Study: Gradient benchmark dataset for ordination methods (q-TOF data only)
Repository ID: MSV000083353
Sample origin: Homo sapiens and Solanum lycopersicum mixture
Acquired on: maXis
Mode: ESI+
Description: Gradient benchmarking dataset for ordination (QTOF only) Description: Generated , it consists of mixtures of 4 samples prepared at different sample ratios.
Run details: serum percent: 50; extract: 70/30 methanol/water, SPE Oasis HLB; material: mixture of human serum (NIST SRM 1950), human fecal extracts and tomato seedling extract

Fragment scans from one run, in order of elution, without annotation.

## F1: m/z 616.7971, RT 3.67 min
strong (>30%): 161.1339 177.0563 255.2094 339.2245 476.0007 477.9858 539.9999 558.0167 616.8013
medium (5-30%): 416.3251

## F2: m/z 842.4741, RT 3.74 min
strong (>30%): 842.4673
medium (5-30%): 337.2221

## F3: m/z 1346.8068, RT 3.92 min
strong (>30%): 186.0753 204.0871 274.0921 292.1011
medium (5-30%): 126.0540 138.0553 144.0672 167.0334 275.0944 366.1401

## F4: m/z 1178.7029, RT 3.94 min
strong (>30%): 186.0770 204.0863 274.0912 292.1017
medium (5-30%): 126.0547 144.0651 167.0338 189.0884 197.0437 217.0830

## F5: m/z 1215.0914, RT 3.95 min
strong (>30%): 204.0860 274.0920 292.1013
medium (5-30%): 126.0535 167.0333 186.0760 189.0877 197.0441 217.0809 275.0952

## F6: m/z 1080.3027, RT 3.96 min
strong (>30%): 217.0821 274.0921 292.1024
medium (5-30%): 126.0562 144.0660 186.0756 189.0858 204.0855 275.0963 288.1162

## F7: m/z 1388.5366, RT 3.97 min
strong (>30%): 204.0858 274.0926 292.1020
medium (5-30%): 138.0543 186.0766 197.0449 215.0567 217.0822 256.0818 275.0936

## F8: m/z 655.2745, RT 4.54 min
strong (>30%): 177.0544
medium (5-30%): 121.0593 145.0269 164.0689 178.0559
weak (<5%): 117.0375 137.0582 145.0560 146.0582 147.0437

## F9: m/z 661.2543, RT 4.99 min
strong (>30%): 619.2419 620.2456
medium (5-30%): 559.2178 560.2214 561.2141 587.2055 588.2264 602.0147 621.2441 661.2543

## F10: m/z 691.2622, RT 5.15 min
strong (>30%): 691.2612
medium (5-30%): 513.1714 539.9992 600.2261 602.0236 659.2391 660.2441 661.2327 673.2568 675.2631

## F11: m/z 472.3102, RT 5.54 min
strong (>30%): 198.9703 294.0929 344.9808 397.2628 413.2261 454.2915

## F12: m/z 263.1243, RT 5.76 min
strong (>30%): 131.0023 149.0113 167.0210
medium (5-30%): 91.0536 97.0280 98.9760 112.9905 172.0299 177.0056 191.0237

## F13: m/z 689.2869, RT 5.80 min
strong (>30%): 689.2812
medium (5-30%): 557.2006 657.2523 658.2617 659.2659 660.2627 671.2679 672.2797 673.2702
weak (<5%): 556.1939

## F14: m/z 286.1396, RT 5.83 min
strong (>30%): 135.0446 201.0542
medium (5-30%): 115.0512 143.0475 159.0435 171.0420 173.0595 202.0566 286.1438
weak (<5%): 136.0511

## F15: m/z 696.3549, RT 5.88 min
strong (>30%): 277.1381 358.1637 358.6683 537.3029
medium (5-30%): 135.1151 156.0378 261.2209 321.0482 335.2603 365.1075

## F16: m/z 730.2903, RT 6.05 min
strong (>30%): 333.1502
medium (5-30%): 331.1587 332.1442 334.1539 406.1775 407.1857
weak (<5%): 331.1302 335.1553 335.2541 376.1745

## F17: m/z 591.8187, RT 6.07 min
strong (>30%): 184.0739 293.0544
medium (5-30%): 104.1067 261.0266 279.0380 297.0513 321.0493 335.1909 455.1059 468.3066

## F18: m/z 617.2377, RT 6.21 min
strong (>30%): 300.9918 317.1760 375.0265 477.9829 540.0057 558.0207 617.2313
medium (5-30%): 282.9798 455.9877 475.9926

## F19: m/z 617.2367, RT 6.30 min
strong (>30%): 282.9784 300.9893 317.1793 617.2297
medium (5-30%): 264.9681 283.0190 335.1906 337.2737 391.2162 540.0106

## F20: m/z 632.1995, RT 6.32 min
strong (>30%): 333.1510
medium (5-30%): 198.9667 331.1347 332.1443 334.1544 335.2573 371.9819 372.9888 374.9898 407.1866

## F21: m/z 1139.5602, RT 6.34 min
strong (>30%): 561.2711
medium (5-30%): 261.2200 335.2628 540.2959 562.2764 563.2737 564.2821
weak (<5%): 111.0443 161.1317 243.2120

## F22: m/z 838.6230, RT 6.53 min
strong (>30%): 838.6166
medium (5-30%): 255.2082 256.2137
weak (<5%): 107.0857 161.1308 184.0737 257.2229 261.2170 423.2752 820.6033

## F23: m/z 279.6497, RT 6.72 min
strong (>30%): 124.9999 136.9311 172.9517 184.0747 190.9636
medium (5-30%): 154.9405 166.0615 198.9673 216.9774 240.0966

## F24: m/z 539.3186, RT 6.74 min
strong (>30%): 146.9822 337.2748 483.2499
medium (5-30%): 104.1084 181.0249 184.0747 240.1009 337.2054 338.2738 359.2575

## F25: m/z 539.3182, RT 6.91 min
strong (>30%): 104.1070 483.2478
medium (5-30%): 146.9814 184.0733 240.0991 337.2049 337.2730 473.1975 484.2506 502.3289

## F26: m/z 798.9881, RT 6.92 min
strong (>30%): 104.1072 483.2475
medium (5-30%): 184.0740 337.2721 473.1968 484.2467 502.3252 520.3369 542.3226 543.3306

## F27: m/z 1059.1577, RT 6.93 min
strong (>30%): 104.1066 483.2461 542.3210
medium (5-30%): 184.0723 484.2528 520.3429 543.3251 544.3395
weak (<5%): 502.3268 534.3593

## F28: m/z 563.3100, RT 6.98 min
strong (>30%): 104.1070 507.2473
medium (5-30%): 146.9810 184.0729 343.1909 361.2780 479.1851 508.2525 526.3268
weak (<5%): 317.1732

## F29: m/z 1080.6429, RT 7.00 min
strong (>30%): 104.1068 333.1493 507.2454 566.3196 567.3256
medium (5-30%): 334.1513 406.1785 508.2501 563.3138 568.3410

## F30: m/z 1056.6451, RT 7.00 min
strong (>30%): 537.3032 538.3065 539.3074
medium (5-30%): 104.1064 483.2505 540.3123 542.3226 543.3291 544.3424
weak (<5%): 184.0725

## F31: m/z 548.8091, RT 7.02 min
strong (>30%): 184.0732 185.0775
medium (5-30%): 104.1074 177.0066 186.0788 240.0966 293.0544 317.1793 335.1840 545.3364

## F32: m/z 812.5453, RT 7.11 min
strong (>30%): 146.9827 184.0731 459.2445 518.3195
medium (5-30%): 104.1088 313.2762 314.2805 460.2519 519.3250 622.0208

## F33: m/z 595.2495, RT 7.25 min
strong (>30%): 282.9788 300.9906 595.2475
medium (5-30%): 182.9942 246.9787 264.9676 313.2047 331.2154 375.0285 535.2286

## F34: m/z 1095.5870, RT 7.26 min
strong (>30%): 539.2878
medium (5-30%): 239.2357 313.2728 540.2917 541.2870
weak (<5%): 191.0011 209.0103 240.2402 257.2462 314.2770

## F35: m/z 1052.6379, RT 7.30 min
strong (>30%): 496.3389
medium (5-30%): 104.1072 184.0725 478.3283 497.3427
weak (<5%): 498.3442

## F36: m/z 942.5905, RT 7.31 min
strong (>30%): 184.0730 496.3392
medium (5-30%): 104.1073 478.3284 497.3431
weak (<5%): 185.0744 258.1069 479.3316 498.3429

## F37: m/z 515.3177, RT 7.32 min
strong (>30%): 104.1070 313.2737 459.2477
medium (5-30%): 146.9809 184.0717 216.9785 415.2210 449.1978 478.3271
weak (<5%): 460.2499

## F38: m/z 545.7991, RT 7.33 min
strong (>30%): 184.0725
medium (5-30%): 104.1066 264.9691 282.9828 300.9928 496.3430
weak (<5%): 201.0065 313.2055 331.2121 478.3264

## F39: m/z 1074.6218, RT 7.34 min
strong (>30%): 459.2465 496.3382 518.3215
medium (5-30%): 104.1074 184.0713 460.2498 478.3302 497.3419 519.3273 539.2871

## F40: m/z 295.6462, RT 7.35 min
strong (>30%): 256.0022
medium (5-30%): 102.0925 184.0712 188.9229 214.9383 237.9933 257.0034 258.0022 272.9950 274.0188

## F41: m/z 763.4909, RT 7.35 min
strong (>30%): 104.1058 184.0744 459.2510 518.3149
medium (5-30%): 313.2808 460.2477 478.3273 496.3363 497.3282 515.3214

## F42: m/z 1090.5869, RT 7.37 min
strong (>30%): 104.1068 184.0726 496.3378 1090.5780
medium (5-30%): 478.3241 497.3369 518.3203 519.3221 539.2830 595.2434

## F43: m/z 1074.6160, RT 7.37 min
strong (>30%): 104.1066 184.0729 459.2504 496.3385 518.3233
medium (5-30%): 478.3342 497.3403 519.3238 520.3186 539.2916

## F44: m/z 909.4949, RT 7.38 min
strong (>30%): 909.4814
medium (5-30%): 104.1063 184.0760 496.3349 518.3195 595.2444 631.2533 681.3427
weak (<5%): 601.2617 747.4297

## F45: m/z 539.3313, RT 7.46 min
strong (>30%): 104.1080 184.0741
medium (5-30%): 203.0495 257.2326 337.2001 377.1943 432.7710

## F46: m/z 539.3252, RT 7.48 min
strong (>30%): 539.3181
medium (5-30%): 184.0740
weak (<5%): 104.1074 177.0096 184.0395 240.0950 259.0792 262.0800 337.1994 377.2760

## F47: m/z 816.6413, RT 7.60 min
strong (>30%): 816.6339
medium (5-30%): 239.2381 255.2091 256.2130 401.2923 622.0504 798.6345
weak (<5%): 104.1066 184.0715 799.6349

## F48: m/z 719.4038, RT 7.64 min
strong (>30%): 719.3958
medium (5-30%): 469.2078 491.2625 492.2635
weak (<5%): 121.1007 135.1184 251.1247 286.1728 307.2270 469.2792

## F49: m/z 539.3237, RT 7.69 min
strong (>30%): 104.1064 184.0724 539.3184
medium (5-30%): 124.9987 158.9962 216.9763 337.2048 339.2906 475.2117 504.3420

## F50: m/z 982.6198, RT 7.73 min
strong (>30%): 184.0724 522.3557
medium (5-30%): 104.1068 504.3470 523.3588
weak (<5%): 335.2661 485.2613 505.3434 524.3658 544.3312

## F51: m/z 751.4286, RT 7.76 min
strong (>30%): 751.4271
medium (5-30%): 104.1079 184.0722 283.1492 307.2209 491.2621 492.2614 501.2339 522.3541
weak (<5%): 473.1943

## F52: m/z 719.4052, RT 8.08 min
strong (>30%): 719.4014
medium (5-30%): 184.0727 275.0869 308.9994 441.1740 442.1758 519.3040 520.3158 540.3434 622.0334

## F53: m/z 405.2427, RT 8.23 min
strong (>30%): 112.9999 169.0255
medium (5-30%): 94.9869 131.0098 139.0135 170.0324 339.2204
weak (<5%): 94.0744 268.9275 357.2327

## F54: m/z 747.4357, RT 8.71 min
strong (>30%): 747.4324
medium (5-30%): 251.1247 257.0074 469.2044 519.3000 520.2910
weak (<5%): 97.9923 304.0234

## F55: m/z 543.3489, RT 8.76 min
strong (>30%): 104.1072 487.2784
medium (5-30%): 86.0985 146.9825 184.0731 216.9776 240.0998 341.3033 488.2801 506.3612

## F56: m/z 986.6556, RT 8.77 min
strong (>30%): 184.0729 524.3698
medium (5-30%): 104.1067 506.3604 525.3751
weak (<5%): 185.0796 507.3637 526.3764

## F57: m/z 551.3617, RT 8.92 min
strong (>30%): 551.3544
medium (5-30%): 184.0706
weak (<5%): 111.0427 239.0993

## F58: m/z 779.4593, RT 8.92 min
strong (>30%): 779.4529
medium (5-30%): 184.0731 264.1244 375.2594 431.6696 501.2305 519.2875 520.3377 663.3618 777.4230

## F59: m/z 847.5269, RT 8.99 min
strong (>30%): 847.5160
medium (5-30%): 169.0279 313.2710 519.2906
weak (<5%): 175.0235 415.0089 494.5710 520.2919 622.0242 690.1456

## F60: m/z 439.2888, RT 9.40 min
strong (>30%): 98.9844 155.0111 183.0413 313.2729
medium (5-30%): 127.0149 314.2773 339.2182
weak (<5%): 129.0887 201.0529 355.2137
